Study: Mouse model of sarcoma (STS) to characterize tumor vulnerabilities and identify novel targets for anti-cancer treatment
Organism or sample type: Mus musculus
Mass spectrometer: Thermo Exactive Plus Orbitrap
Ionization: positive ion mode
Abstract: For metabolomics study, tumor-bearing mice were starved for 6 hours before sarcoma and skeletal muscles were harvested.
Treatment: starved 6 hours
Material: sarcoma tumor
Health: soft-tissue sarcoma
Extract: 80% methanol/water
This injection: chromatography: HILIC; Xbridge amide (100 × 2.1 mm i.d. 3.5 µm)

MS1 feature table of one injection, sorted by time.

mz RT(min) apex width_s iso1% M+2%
664.998 9.33 9.3e4 6 - -
541.897 9.33 9.3e4 9 - -
616.978 9.33 9.0e4 5 - -
248.005 9.33 8.9e4 15 - -
447.913 9.33 8.3e4 9 - -
858.993 9.33 8.2e4 5 - -
684.925 9.33 7.8e4 10 - -
662.958 9.33 7.7e4 8 - -
444.986 9.33 7.7e4 6 - -
624.929 9.33 7.7e4 8 - -
572.968 9.33 7.5e4 6 - -
510.450 9.33 7.3e4 6 - -
493.974 9.33 7.2e4 7 - -
882.955 9.33 7.1e4 6 - -
516.968 9.33 7.0e4 8 - -
123.003 9.33 6.9e4 12 - -
490.965 9.33 6.7e4 7 - -
590.993 9.33 6.5e4 8 - -
626.884 9.33 6.2e4 10 - -
592.453 9.33 6.1e4 6 - -
548.915 9.33 5.9e4 6 - -
689.928 9.33 5.6e4 5 - -
459.894 9.33 5.0e4 9 - -
482.907 9.33 4.9e4 10 - -
509.949 9.35 3.8e5 7 - -
520.920 9.35 2.7e5 10 - -
468.947 9.35 2.7e5 9 - -
458.946 9.35 2.5e5 10 - -
426.988 9.35 2.4e5 12 - -
516.988 9.35 2.1e5 8 - -
439.926 9.35 2.0e5 8 - -
427.945 9.35 2.0e5 7 - -
302.975 9.35 1.8e5 15 - -
622.951 9.35 1.6e5 8 - -
661.973 9.35 1.6e5 6 - -
442.950 9.35 1.6e5 9 - -
660.965 9.35 1.4e5 8 - -
146.019 9.35 1.3e5 10 - -
492.908 9.35 1.3e5 10 - -
632.954 9.35 1.1e5 8 - -
308.909 9.35 1.0e5 10 - -
185.991 9.35 9.8e4 19 - -
270.977 9.35 9.4e4 10 - -
384.977 9.35 9.1e4 12 - -
611.918 9.35 8.8e4 10 - -
451.907 9.35 8.7e4 9 - -
615.912 9.35 8.6e4 10 - -
400.903 9.35 8.5e4 12 - -
545.891 9.35 8.4e4 9 - -
310.040 9.35 7.6e4 8 - -
135.003 9.35 7.4e4 12 - -
263.985 9.35 6.6e4 12 - -
450.949 9.35 6.5e4 12 - -
623.899 9.35 6.2e4 8 - -
466.981 9.35 5.8e4 9 - -
283.015 9.35 5.6e4 6 - -
564.909 9.35 5.3e4 12 - -
87.749 9.35 4.8e4 6 - -
104.989 9.37 4.1e5 9 - -
269.011 9.37 2.5e5 12 - -
521.929 9.37 2.3e5 7 - -
187.003 9.37 1.4e5 12 - -
249.002 9.37 1.1e5 14 - -
685.934 9.37 1.0e5 7 - -
610.853 9.37 8.0e4 14 - -
500.895 9.37 7.8e4 10 - -
105.004 9.37 6.6e4 9 - -
369.903 9.37 5.6e4 6 - -
128.948 9.39 3.2e5 13 - -
286.996 9.39 1.5e5 13 - -
105.005 9.39 6.4e4 11 - -
186.975 9.39 5.4e4 9 - -
268.962 9.39 4.8e4 7 - -
236.934 9.39 4.5e4 10 - -
356.914 9.41 3.1e5 13 - -
422.885 9.41 2.6e5 14 - -
128.947 9.41 1.2e5 13 - -
228.037 9.41 8.4e4 20 - -
352.969 9.41 8.4e4 12 - -
310.958 9.41 6.8e4 7 - -
128.962 9.41 6.5e4 14 - -
216.015 9.41 6.4e4 6 - -
372.888 9.41 6.4e4 5 - -
252.929 9.41 5.6e4 11 - -
331.004 9.41 5.3e4 13 - -
516.869 9.41 5.0e4 8 - -
217.105 9.41 4.0e4 16 - -
374.880 9.41 3.6e4 8 - -
180.979 9.43 3.3e5 22 - -
186.912 9.43 3.1e5 18 - -
128.958 9.43 2.3e5 15 - -
340.882 9.43 2.3e5 13 - -
178.059 9.43 2.1e5 22 - -
226.905 9.43 2.0e5 17 - -
446.847 9.43 1.2e5 10 - -
170.033 9.43 1.1e5 8 - -
318.900 9.43 9.7e4 13 - -
368.946 9.43 8.9e4 13 - -
286.944 9.43 8.1e4 12 - -
165.001 9.43 7.4e4 19 - -
208.939 9.43 7.0e4 11 - -
266.897 9.43 6.9e4 11 - -
296.919 9.43 5.6e4 8 - -
544.882 9.43 5.4e4 14 - -
270.965 9.43 4.8e4 10 - -
462.878 9.43 4.6e4 6 - -
305.002 9.43 3.8e4 17 - -
173.079 9.43 3.4e4 19 - -
193.131 9.43 3.2e4 14 - -
452.999 9.43 3.2e4 6 - -
249.096 9.43 2.7e4 11 - -
220.971 9.45 2.0e5 19 - -
380.875 9.45 1.1e5 14 - -
136.048 9.45 5.0e4 12 - -
124.938 9.45 5.0e4 9 - -
424.865 9.45 4.5e4 8 - -
454.834 9.45 3.9e4 7 - -
204.923 9.45 3.4e4 7 - -
144.922 9.45 3.3e4 5 - -
402.883 9.45 3.3e4 12 - -
235.921 9.45 3.2e4 8 - -
204.994 9.47 1.6e5 19 - -
154.059 9.47 4.5e4 18 - -
204.135 9.47 4.0e4 16 - -
86.909 9.47 2.6e4 7 - -
138.920 9.47 2.6e4 9 - -
246.181 9.49 6.0e4 7 - -
188.962 9.49 5.1e4 14 - -
202.886 9.49 4.9e4 19 - -
244.933 9.49 4.4e4 10 - -
232.141 9.49 2.9e4 9 - -
286.034 9.49 2.6e4 5 - -
332.869 9.49 2.2e4 10 - -
165.051 9.51 4.9e5 11 - -
89.107 9.51 1.2e5 9 - -
302.208 9.51 1.1e5 9 - -
164.009 9.51 5.7e4 26 - -
299.208 9.51 4.9e4 7 - -
242.879 9.51 4.1e4 18 - -
194.033 9.51 3.0e4 8 - -
111.092 9.51 2.6e4 29 - -
304.970 9.51 2.4e4 7 - -
148.004 9.51 2.3e4 10 - -
206.055 9.53 1.8e5 26 - -
120.102 9.53 1.6e5 37 - -
198.989 9.53 1.1e5 18 - -
204.940 9.53 9.5e4 13 - -
138.968 9.53 8.2e4 22 - -
229.155 9.53 6.0e4 21 - -
356.856 9.53 5.8e4 14 - -
95.057 9.53 5.1e4 8 - -
99.092 9.53 4.5e4 52 - -
158.922 9.53 4.3e4 20 - -
396.849 9.53 3.5e4 10 - -
462.821 9.53 3.2e4 9 - -
186.944 9.53 3.2e4 18 - -
206.990 9.53 2.9e4 12 - -
162.983 9.53 2.5e4 10 - -
122.071 9.53 2.5e4 12 - -
164.017 9.53 2.4e4 13 - -
109.076 9.53 2.2e4 9 - -
236.945 9.53 2.1e4 12 - -
134.069 9.55 1.3e5 16 - -
112.083 9.55 1.1e5 6 - -
183.012 9.55 8.3e4 14 - -
265.112 9.55 7.3e4 13 - -
160.133 9.55 5.2e4 94 - -
266.866 9.55 4.7e4 24 - -
202.922 9.55 4.5e4 12 - -
283.020 9.55 4.2e4 16 - -
371.037 9.55 3.7e4 13 - -
141.001 9.55 3.6e4 16 - -
162.113 9.57 9.6e4 56 - -
162.929 9.57 4.6e4 20 - -
306.859 9.57 3.3e4 18 - -
347.229 9.57 3.2e4 22 - -
284.197 9.57 3.1e4 24 - -
130.098 9.60 1.7e5 45 - -
156.979 9.60 2.3e4 53 - -
194.139 9.64 3.5e4 12 - -
113.084 9.67 2.0e5 22 5 -
96.057 9.67 6.0e4 22 - -
95.064 9.67 5.8e4 16 - -
84.064 9.67 3.9e4 24 - -
70.065 9.67 3.4e4 40 - -
95.065 9.67 2.7e4 19 - -
222.029 9.67 2.6e4 23 - -
285.089 9.67 2.2e4 20 - -
127.098 9.69 3.3e4 51 - -
112.093 9.69 2.6e4 18 - -
176.876 9.69 2.5e4 24 - -
222.170 9.71 1.7e5 10 13 -
627.201 9.71 3.3e4 13 - -
118.082 9.71 2.2e4 13 - -
184.074 9.74 5.0e5 87 5 -
243.176 9.74 1.5e5 50 - -
241.130 9.74 1.3e5 58 - -
428.037 9.74 5.9e4 78 13 -
157.080 9.74 4.1e4 83 - -
558.427 9.74 2.5e4 23 - -
